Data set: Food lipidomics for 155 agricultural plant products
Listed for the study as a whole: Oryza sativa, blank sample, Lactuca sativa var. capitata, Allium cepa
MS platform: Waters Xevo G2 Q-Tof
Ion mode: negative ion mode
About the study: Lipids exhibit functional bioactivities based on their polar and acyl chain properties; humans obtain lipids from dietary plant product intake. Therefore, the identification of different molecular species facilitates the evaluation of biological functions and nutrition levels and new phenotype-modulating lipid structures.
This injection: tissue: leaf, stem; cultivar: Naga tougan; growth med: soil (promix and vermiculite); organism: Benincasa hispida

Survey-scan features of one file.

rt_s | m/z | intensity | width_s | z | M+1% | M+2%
12 | 125.875 | 3.7e2 | 5 | - | - | -
12 | 201.803 | 2.1e2 | 2 | - | - | -
12 | 199.809 | 3.4e2 | 2 | - | - | -
13 | 299.866 | 2.1e2 | 1 | - | - | -
13 | 180.841 | 5.1e2 | 2 | - | - | -
13 | 137.007 | 3.4e2 | 6 | - | - | -
14 | 109.043 | 4.4e2 | 14 | - | - | -
15 | 409.074 | 7.2e2 | 8 | - | - | -
15 | 148.054 | 2.5e2 | 13 | - | - | -
16 | 135.045 | 7.4e2 | 7 | - | - | -
16 | 129.021 | 6.9e2 | 5 | - | - | -
16 | 515.108 | 5.9e2 | 6 | - | - | -
16 | 114.988 | 2.3e2 | 5 | - | - | -
16 | 137.025 | 2.1e2 | 8 | - | - | -
18 | 106.042 | 3.8e2 | 8 | - | - | -
20 | 681.170 | 4.0e2 | 3 | - | - | -
20 | 486.013 | 3.0e2 | 6 | - | - | -
21 | 493.233 | 3.6e2 | 7 | - | - | -
22 | 501.937 | 5.8e2 | 3 | - | - | -
22 | 713.259 | 2.7e2 | 3 | - | - | -
22 | 320.718 | 2.5e2 | 2 | - | - | -
23 | 545.300 | 2.0e2 | 6 | - | - | -
24 | 134.866 | 6.9e2 | 4 | - | - | -
24 | 132.870 | 4.8e2 | 3 | - | - | -
24 | 178.979 | 3.1e2 | 8 | - | - | -
25 | 180.925 | 7.2e2 | 3 | - | - | -
25 | 182.922 | 4.9e2 | 3 | - | - | -
25 | 206.974 | 6.4e2 | 3 | - | - | -
25 | 212.135 | 3.0e2 | 2 | - | - | -
26 | 256.959 | 2.0e2 | 5 | - | - | -
27 | 134.037 | 2.8e2 | 4 | - | - | -
27 | 210.952 | 4.5e2 | 6 | - | - | -
27 | 466.967 | 2.7e2 | 3 | - | - | -
27 | 158.976 | 2.6e2 | 4 | - | - | -
27 | 404.093 | 2.4e2 | 5 | - | - | -
28 | 261.894 | 2.3e2 | 3 | - | - | -
28 | 189.859 | 2.9e2 | 6 | - | - | -
29 | 503.932 | 4.9e2 | 2 | - | - | -
29 | 320.715 | 3.0e2 | 4 | - | - | -
29 | 669.462 | 2.2e2 | 6 | - | - | -
29 | 187.862 | 2.3e2 | 4 | - | - | -
30 | 210.948 | 4.3e2 | 1 | - | - | -
30 | 107.024 | 2.2e2 | 5 | - | - | -
30 | 162.841 | 2.7e2 | 2 | - | - | -
30 | 468.952 | 2.0e2 | 3 | - | - | -
30 | 223.840 | 2.0e2 | 4 | - | - | -
30 | 299.870 | 2.2e2 | 2 | - | - | -
30 | 144.924 | 2.1e2 | 2 | - | - | -
30 | 263.895 | 2.0e2 | 3 | - | - | -
31 | 213.151 | 3.4e2 | 2 | - | - | -
31 | 220.848 | 2.0e2 | 4 | - | - | -
31 | 121.042 | 2.8e2 | 3 | - | - | -
32 | 134.035 | 4.2e2 | 2 | - | - | -
32 | 213.148 | 3.3e2 | 4 | - | - | -
32 | 343.100 | 2.2e2 | 1 | - | - | -
32 | 466.955 | 2.3e2 | 3 | - | - | -
32 | 180.838 | 6.8e2 | 1 | - | - | -
32 | 109.041 | 6.2e2 | 6 | - | - | -
32 | 127.870 | 2.0e2 | 2 | - | - | -
33 | 430.990 | 3.2e2 | 1 | - | - | -
33 | 134.862 | 3.1e2 | 3 | - | - | -
33 | 125.871 | 2.8e2 | 4 | - | - | -
33 | 144.879 | 2.8e2 | 2 | - | - | -
33 | 303.940 | 2.0e2 | 2 | - | - | -
34 | 199.805 | 2.7e2 | 2 | - | - | -
34 | 261.897 | 3.3e2 | 3 | - | - | -
34 | 341.047 | 2.9e2 | 2 | - | - | -
34 | 179.039 | 2.4e2 | 2 | - | - | -
34 | 132.868 | 2.2e2 | 4 | - | - | -
34 | 529.310 | 3.8e2 | 3 | - | - | -
34 | 210.950 | 3.4e2 | 3 | - | - | -
34 | 320.719 | 3.5e2 | 4 | - | - | -
35 | 221.841 | 6.5e2 | 2 | - | - | -
35 | 162.840 | 3.9e2 | 2 | - | - | -
35 | 243.903 | 3.2e2 | 2 | - | - | -
35 | 259.818 | 3.1e2 | 3 | - | - | -
35 | 255.823 | 5.8e2 | 3 | - | - | -
35 | 179.036 | 4.5e2 | 2 | - | - | -
35 | 263.887 | 3.5e2 | 3 | - | - | -
35 | 501.933 | 4.8e2 | 2 | - | - | -
35 | 263.894 | 2.3e2 | 3 | - | - | -
36 | 134.037 | 2.3e2 | 4 | - | - | -
36 | 158.975 | 4.6e2 | 2 | - | - | -
36 | 310.204 | 3.9e2 | 3 | - | - | -
36 | 137.012 | 2.2e2 | 1 | - | - | -
37 | 178.979 | 3.1e2 | 2 | - | - | -
37 | 134.868 | 2.0e2 | 2 | - | - | -
37 | 299.868 | 3.7e2 | 1 | - | - | -
37 | 180.841 | 7.5e2 | 6 | - | - | -
37 | 342.093 | 7.0e2 | 4 | - | - | -
37 | 109.043 | 5.7e2 | 3 | - | - | -
37 | 211.137 | 2.9e2 | 1 | - | - | -
37 | 261.895 | 5.0e2 | 3 | - | - | -
37 | 199.807 | 3.7e2 | 3 | - | - | -
37 | 529.287 | 2.1e2 | 2 | - | - | -
38 | 297.872 | 2.1e2 | 2 | - | - | -
38 | 467.952 | 4.4e2 | 3 | - | - | -
38 | 447.100 | 4.0e2 | 2 | - | - | -
38 | 144.880 | 3.3e2 | 2 | - | - | -
38 | 257.820 | 7.3e2 | 6 | - | - | -
38 | 180.838 | 6.6e2 | 2 | - | - | -
39 | 465.953 | 5.3e2 | 1 | - | - | -
39 | 189.861 | 3.6e2 | 2 | - | - | -
39 | 341.913 | 2.0e2 | 2 | - | - | -
39 | 320.719 | 4.0e2 | 2 | - | - | -
39 | 160.843 | 3.4e2 | 3 | - | - | -
39 | 121.041 | 2.5e2 | 3 | - | - | -
39 | 529.307 | 2.7e2 | 5 | - | - | -
40 | 134.032 | 2.2e2 | 3 | - | - | -
40 | 465.959 | 4.8e2 | 4 | - | - | -
40 | 467.950 | 3.3e2 | 2 | - | - | -
41 | 106.044 | 2.4e2 | 2 | - | - | -
41 | 222.835 | 2.0e2 | 2 | - | - | -
41 | 303.941 | 2.6e2 | 4 | - | - | -
41 | 255.823 | 5.3e2 | 4 | - | - | -
41 | 527.291 | 3.6e2 | 2 | - | - | -
41 | 669.463 | 2.3e2 | 1 | - | - | -
41 | 206.972 | 2.2e2 | 1 | - | - | -
42 | 137.010 | 4.0e2 | 4 | - | - | -
42 | 160.845 | 2.4e2 | 2 | - | - | -
42 | 130.045 | 2.2e2 | 4 | - | - | -
42 | 320.713 | 2.0e2 | 3 | - | - | -
42 | 243.903 | 2.9e2 | 3 | - | - | -
43 | 195.810 | 6.7e2 | 3 | - | - | -
43 | 261.896 | 4.6e2 | 4 | - | - | -
43 | 339.920 | 3.8e2 | 2 | - | - | -
43 | 125.874 | 3.8e2 | 1 | - | - | -
43 | 207.842 | 2.5e2 | 2 | - | - | -
43 | 210.948 | 2.1e2 | 2 | - | - | -
43 | 178.981 | 3.1e2 | 2 | - | - | -
44 | 255.826 | 5.5e2 | 7 | - | - | -
44 | 293.179 | 3.4e2 | 6 | - | - | -
44 | 162.840 | 3.4e2 | 5 | - | - | -
44 | 144.924 | 2.8e2 | 4 | - | - | -
44 | 297.869 | 2.4e2 | 5 | - | - | -
44 | 199.805 | 6.2e2 | 3 | - | - | -
44 | 161.027 | 2.6e2 | 2 | - | - | -
44 | 291.201 | 2.1e2 | 2 | - | - | -
44 | 342.092 | 4.3e2 | 3 | - | - | -
44 | 467.942 | 3.4e2 | 2 | - | - | -
44 | 158.975 | 3.5e2 | 2 | - | - | -
44 | 261.892 | 3.5e2 | 2 | - | - | -
44 | 320.720 | 3.2e2 | 3 | - | - | -
45 | 179.035 | 3.5e2 | 2 | - | - | -
46 | 257.822 | 6.6e2 | 7 | - | - | -
46 | 178.979 | 2.6e2 | 2 | - | - | -
46 | 341.913 | 2.2e2 | 2 | - | - | -
46 | 434.080 | 3.2e2 | 2 | - | - | -
46 | 305.937 | 2.8e2 | 2 | - | - | -
46 | 299.869 | 2.5e2 | 5 | - | - | -
46 | 141.871 | 2.0e2 | 3 | - | - | -
46 | 180.841 | 6.4e2 | 6 | - | - | -
46 | 125.870 | 2.2e2 | 3 | - | - | -
47 | 320.725 | 4.5e2 | 2 | - | - | -
47 | 322.713 | 3.5e2 | 3 | - | - | -
47 | 465.969 | 2.0e2 | 3 | - | - | -
47 | 199.800 | 5.8e2 | 1 | - | - | -
47 | 210.952 | 5.1e2 | 2 | - | - | -
47 | 261.896 | 5.6e2 | 2 | - | - | -
47 | 158.975 | 4.7e2 | 1 | - | - | -
47 | 144.879 | 4.1e2 | 3 | - | - | -
48 | 341.050 | 2.5e2 | 3 | - | - | -
48 | 303.938 | 3.1e2 | 1 | - | - | -
48 | 307.194 | 2.5e2 | 1 | - | - | -
48 | 162.845 | 3.0e2 | 1 | - | - | -
48 | 158.981 | 2.9e2 | 3 | - | - | -
48 | 144.922 | 2.0e2 | 2 | - | - | -
49 | 255.827 | 6.0e2 | 3 | - | - | -
49 | 322.716 | 4.7e2 | 4 | - | - | -
50 | 137.010 | 2.4e2 | 2 | - | - | -
50 | 318.721 | 2.0e2 | 5 | - | - | -
50 | 223.844 | 2.0e2 | 2 | - | - | -
51 | 180.843 | 5.8e2 | 2 | - | - | -
51 | 158.978 | 2.9e2 | 2 | - | - | -
51 | 160.844 | 7.2e2 | 2 | - | - | -
51 | 255.821 | 5.5e2 | 7 | - | - | -
51 | 263.898 | 3.0e2 | 2 | - | - | -
51 | 320.720 | 2.2e2 | 3 | - | - | -
52 | 257.817 | 7.1e2 | 5 | - | - | -
52 | 134.868 | 2.2e2 | 1 | - | - | -
52 | 123.059 | 2.4e2 | 2 | - | - | -
53 | 255.825 | 5.3e2 | 3 | - | - | -
53 | 134.038 | 2.5e2 | 2 | - | - | -
54 | 292.205 | 3.1e2 | 2 | - | - | -
54 | 122.035 | 2.6e2 | 3 | - | - | -
54 | 324.714 | 2.4e2 | 2 | - | - | -
55 | 187.861 | 3.7e2 | 2 | - | - | -
55 | 137.011 | 4.3e2 | 3 | - | - | -
55 | 322.713 | 3.3e2 | 3 | - | - | -
55 | 320.720 | 3.3e2 | 2 | - | - | -
55 | 339.915 | 2.1e2 | 5 | - | - | -
55 | 292.198 | 3.7e2 | 4 | - | - | -
55 | 243.903 | 2.9e2 | 1 | - | - | -
56 | 127.873 | 2.7e2 | 2 | - | - | -
56 | 465.957 | 2.2e2 | 2 | - | - | -
56 | 123.057 | 2.0e2 | 3 | - | - | -
56 | 261.900 | 2.5e2 | 2 | - | - | -
56 | 465.950 | 2.2e2 | 2 | - | - | -
57 | 197.811 | 7.6e2 | 2 | - | - | -
57 | 223.843 | 2.0e2 | 3 | - | - | -
57 | 143.868 | 2.2e2 | 1 | - | - | -
58 | 243.901 | 3.5e2 | 2 | - | - | -
58 | 299.867 | 3.0e2 | 2 | - | - | -
58 | 195.811 | 5.6e2 | 2 | - | - | -
58 | 160.846 | 3.1e2 | 2 | - | - | -
58 | 178.978 | 2.7e2 | 5 | - | - | -
58 | 125.874 | 2.2e2 | 4 | - | - | -
58 | 144.924 | 5.3e2 | 1 | - | - | -
59 | 257.823 | 5.0e2 | 5 | - | - | -
59 | 195.809 | 5.2e2 | 1 | - | - | -
60 | 261.893 | 4.2e2 | 2 | - | - | -
60 | 320.715 | 6.7e2 | 2 | - | - | -
60 | 158.974 | 7.3e2 | 1 | - | - | -
60 | 210.950 | 4.8e2 | 7 | - | - | -
61 | 297.868 | 2.6e2 | 2 | - | - | -
61 | 106.042 | 3.0e2 | 2 | - | - | -
61 | 121.041 | 2.6e2 | 5 | - | - | -
62 | 107.022 | 2.1e2 | 2 | - | - | -
62 | 291.193 | 3.9e2 | 2 | - | - | -
62 | 162.837 | 2.8e2 | 5 | - | - | -
62 | 324.710 | 2.7e2 | 2 | - | - | -
62 | 144.925 | 2.4e2 | 2 | - | - | -
63 | 341.052 | 3.1e2 | 2 | - | - | -
63 | 160.842 | 3.0e2 | 2 | - | - | -
63 | 136.052 | 2.9e2 | 3 | - | - | -
63 | 144.884 | 2.4e2 | 7 | - | - | -
63 | 261.896 | 3.5e2 | 2 | - | - | -
63 | 199.806 | 5.2e2 | 3 | - | - | -
63 | 320.711 | 3.2e2 | 2 | - | - | -
63 | 206.974 | 2.9e2 | 2 | - | - | -
63 | 178.976 | 2.8e2 | 3 | - | - | -
64 | 322.718 | 3.7e2 | 2 | - | - | -
64 | 222.839 | 2.1e2 | 1 | - | - | -
64 | 255.823 | 6.7e2 | 11 | - | - | -
64 | 276.733 | 2.8e2 | 2 | - | - | -
64 | 144.920 | 3.6e2 | 3 | - | - | -
64 | 303.943 | 2.6e2 | 5 | - | - | -
64 | 205.843 | 2.4e2 | 1 | - | - | -
65 | 109.039 | 5.6e2 | 3 | - | - | -
66 | 158.979 | 3.7e2 | 3 | - | - | -
66 | 261.893 | 5.0e2 | 2 | - | - | -
66 | 324.714 | 2.4e2 | 2 | - | - | -
66 | 243.902 | 3.1e2 | 4 | - | - | -
67 | 577.266 | 3.9e2 | 3 | - | - | -
68 | 125.877 | 3.8e2 | 2 | - | - | -
68 | 142.883 | 3.1e2 | 2 | - | - | -
68 | 197.807 | 6.7e2 | 4 | - | - | -
68 | 261.900 | 4.0e2 | 1 | - | - | -
68 | 144.924 | 2.6e2 | 3 | - | - | -
68 | 162.841 | 3.1e2 | 2 | - | - | -
68 | 669.464 | 2.4e2 | 2 | - | - | -
69 | 100.936 | 6.0e2 | 2 | - | - | -
69 | 187.863 | 2.0e2 | 5 | - | - | -
69 | 263.892 | 2.9e2 | 2 | - | - | -
69 | 101.932 | 2.8e2 | 1 | - | - | -
69 | 130.041 | 2.0e2 | 7 | - | - | -
69 | 124.052 | 2.2e2 | 3 | - | - | -
69 | 144.883 | 3.5e2 | 3 | - | - | -
69 | 291.194 | 3.2e2 | 1 | - | - | -
70 | 160.842 | 3.6e2 | 4 | - | - | -
70 | 303.944 | 2.5e2 | 1 | - | - | -
70 | 121.039 | 2.1e2 | 2 | - | - | -
70 | 305.935 | 2.0e2 | 1 | - | - | -
70 | 277.178 | 2.3e2 | 2 | - | - | -
71 | 320.716 | 3.4e2 | 4 | - | - | -
71 | 178.978 | 2.2e2 | 3 | - | - | -
71 | 134.035 | 3.7e2 | 4 | - | - | -
71 | 107.023 | 2.2e2 | 1 | - | - | -
71 | 263.896 | 2.0e2 | 2 | - | - | -
71 | 299.871 | 2.0e2 | 2 | - | - | -
71 | 243.899 | 3.9e2 | 3 | - | - | -
71 | 322.716 | 3.8e2 | 4 | - | - | -
71 | 669.446 | 2.6e2 | 2 | - | - | -
71 | 206.974 | 2.4e2 | 1 | - | - | -
72 | 158.975 | 5.1e2 | 8 | - | - | -
72 | 137.011 | 2.0e2 | 6 | - | - | -
73 | 162.837 | 4.2e2 | 1 | - | - | -
73 | 225.800 | 2.7e2 | 4 | - | - | -
73 | 324.715 | 2.4e2 | 2 | - | - | -
73 | 303.944 | 2.2e2 | 2 | - | - | -
74 | 418.076 | 5.4e2 | 3 | - | - | -
74 | 121.040 | 3.5e2 | 2 | - | - | -
74 | 125.872 | 4.4e2 | 1 | - | - | -
74 | 259.817 | 3.0e2 | 1 | - | - | -
74 | 144.927 | 3.5e2 | 2 | - | - | -
74 | 106.043 | 2.3e2 | 2 | - | - | -
74 | 420.075 | 4.2e2 | 3 | - | - | -
74 | 773.323 | 2.8e2 | 2 | - | - | -
74 | 836.350 | 2.3e2 | 2 | - | - | -
75 | 195.816 | 5.9e2 | 3 | - | - | -
75 | 714.332 | 2.2e2 | 2 | - | - | -
75 | 322.711 | 3.8e2 | 2 | - | - | -
75 | 294.219 | 6.2e2 | 8 | - | - | -
75 | 206.972 | 2.6e2 | 2 | - | - | -
76 | 669.453 | 3.1e2 | 1 | - | - | -
76 | 162.837 | 2.7e2 | 2 | - | - | -
76 | 210.949 | 3.8e2 | 3 | - | - | -
76 | 261.893 | 3.5e2 | 1 | - | - | -
76 | 160.841 | 3.0e2 | 3 | - | - | -
76 | 223.839 | 2.5e2 | 3 | - | - | -
76 | 257.821 | 5.9e2 | 2 | - | - | -
76 | 759.400 | 2.0e2 | 2 | - | - | -
77 | 176.848 | 7.3e2 | 2 | - | - | -
77 | 255.823 | 6.1e2 | 2 | - | - | -
77 | 322.719 | 3.6e2 | 1 | - | - | -
77 | 740.366 | 2.2e2 | 2 | - | - | -
77 | 773.332 | 3.8e2 | 2 | - | - | -
77 | 713.324 | 4.5e2 | 2 | - | - | -
77 | 320.716 | 3.9e2 | 2 | - | - | -
77 | 144.884 | 1.9e2 | 2 | - | - | -
78 | 434.076 | 2.9e2 | 1 | - | - | -
78 | 148.051 | 2.4e2 | 3 | - | - | -
78 | 739.367 | 5.6e2 | 4 | - | - | -
78 | 835.347 | 4.1e2 | 4 | - | - | -
78 | 243.897 | 4.1e2 | 2 | - | - | -
78 | 297.870 | 3.0e2 | 3 | - | - | -
78 | 121.040 | 2.8e2 | 2 | - | - | -
79 | 180.841 | 7.1e2 | 17 | - | - | -
79 | 299.860 | 3.8e2 | 2 | - | - | -
80 | 263.893 | 5.1e2 | 1 | - | - | -
80 | 223.838 | 2.3e2 | 2 | - | - | -
80 | 773.324 | 2.0e2 | 2 | - | - | -
80 | 109.041 | 6.2e2 | 5 | - | - | -
80 | 199.805 | 5.9e2 | 2 | - | - | -
80 | 158.979 | 4.5e2 | 3 | - | - | -
80 | 144.882 | 2.3e2 | 2 | - | - | -
80 | 341.914 | 2.0e2 | 3 | - | - | -
81 | 711.335 | 4.9e2 | 2 | 1 | 42 | -
81 | 738.356 | 4.1e2 | 1 | - | - | -
81 | 257.822 | 7.0e2 | 4 | - | - | -
81 | 101.936 | 3.5e2 | 2 | - | - | -
81 | 210.952 | 2.1e2 | 2 | - | - | -
81 | 341.087 | 7.0e2 | 5 | - | - | -
82 | 255.825 | 4.6e2 | 2 | - | - | -
82 | 160.841 | 3.1e2 | 3 | - | - | -
82 | 125.875 | 3.0e2 | 2 | - | - | -
82 | 137.009 | 2.3e2 | 5 | - | - | -
82 | 474.264 | 5.5e2 | 5 | - | - | -
82 | 199.808 | 2.7e2 | 2 | - | - | -
82 | 738.372 | 2.7e2 | 2 | - | - | -
83 | 299.863 | 3.1e2 | 1 | - | - | -
83 | 263.893 | 2.7e2 | 3 | - | - | -
83 | 671.478 | 2.2e2 | 2 | - | - | -
83 | 106.043 | 2.7e2 | 3 | - | - | -
83 | 123.059 | 2.7e2 | 4 | - | - | -
83 | 199.801 | 3.5e2 | 2 | - | - | -
84 | 217.853 | 2.6e2 | 2 | - | - | -
84 | 322.717 | 3.8e2 | 2 | - | - | -
84 | 297.872 | 3.5e2 | 3 | - | - | -
84 | 305.941 | 2.2e2 | 3 | - | - | -
85 | 162.840 | 3.9e2 | 2 | - | - | -
85 | 297.867 | 3.1e2 | 2 | - | - | -
85 | 160.841 | 3.5e2 | 2 | - | - | -
85 | 178.980 | 2.0e2 | 3 | - | - | -
86 | 158.977 | 4.7e2 | 2 | - | - | -
86 | 259.818 | 2.2e2 | 1 | - | - | -
86 | 220.850 | 2.2e2 | 4 | - | - | -
86 | 255.825 | 5.8e2 | 3 | - | - | -
86 | 243.901 | 3.1e2 | 2 | - | - | -
86 | 223.837 | 3.1e2 | 3 | - | - | -
86 | 125.873 | 2.4e2 | 1 | - | - | -
86 | 299.202 | 2.1e2 | 3 | - | - | -
87 | 671.456 | 2.3e2 | 2 | - | - | -
87 | 107.025 | 2.2e2 | 2 | - | - | -
87 | 144.922 | 2.2e2 | 5 | - | - | -
88 | 210.947 | 2.0e2 | 2 | - | - | -
88 | 255.822 | 4.3e2 | 3 | - | - | -
88 | 160.845 | 3.9e2 | 2 | - | - | -
88 | 320.720 | 2.4e2 | 3 | - | - | -
88 | 261.893 | 4.4e2 | 4 | - | - | -
89 | 669.456 | 3.7e2 | 2 | - | - | -
89 | 144.884 | 2.7e2 | 1 | - | - | -
89 | 107.026 | 2.3e2 | 1 | - | - | -
89 | 295.223 | 3.2e2 | 3 | - | - | -
89 | 210.951 | 1.9e2 | 8 | - | - | -
89 | 299.868 | 3.4e2 | 2 | - | - | -
89 | 121.039 | 2.7e2 | 8 | - | - | -
90 | 678.156 | 5.5e2 | 6 | - | - | -
90 | 223.840 | 3.6e2 | 8 | - | - | -
90 | 602.311 | 2.6e2 | 6 | - | - | -
91 | 598.322 | 6.0e2 | 7 | 1 | 42 | -
91 | 573.333 | 5.8e2 | 8 | - | - | -
91 | 253.094 | 4.2e2 | 6 | - | - | -
91 | 673.288 | 3.9e2 | 6 | - | - | -
93 | 598.345 | 7.0e2 | 5 | - | - | -
93 | 107.021 | 3.6e2 | 6 | - | - | -
93 | 677.144 | 3.5e2 | 6 | - | - | -
93 | 159.977 | 3.4e2 | 5 | - | - | -
93 | 101.935 | 2.6e2 | 7 | - | - | -
95 | 325.187 | 2.2e2 | 4 | - | - | -
96 | 263.895 | 2.9e2 | 5 | - | - | -
97 | 929.468 | 2.2e2 | 4 | - | - | -
97 | 148.051 | 2.2e2 | 4 | - | - | -
97 | 130.040 | 2.0e2 | 5 | - | - | -
97 | 667.054 | 2.3e2 | 3 | - | - | -
97 | 320.719 | 3.2e2 | 3 | - | - | -
97 | 252.997 | 2.1e2 | 3 | - | - | -
98 | 259.820 | 3.8e2 | 3 | - | - | -
98 | 123.055 | 2.1e2 | 1 | - | - | -
98 | 243.906 | 4.2e2 | 3 | - | - | -
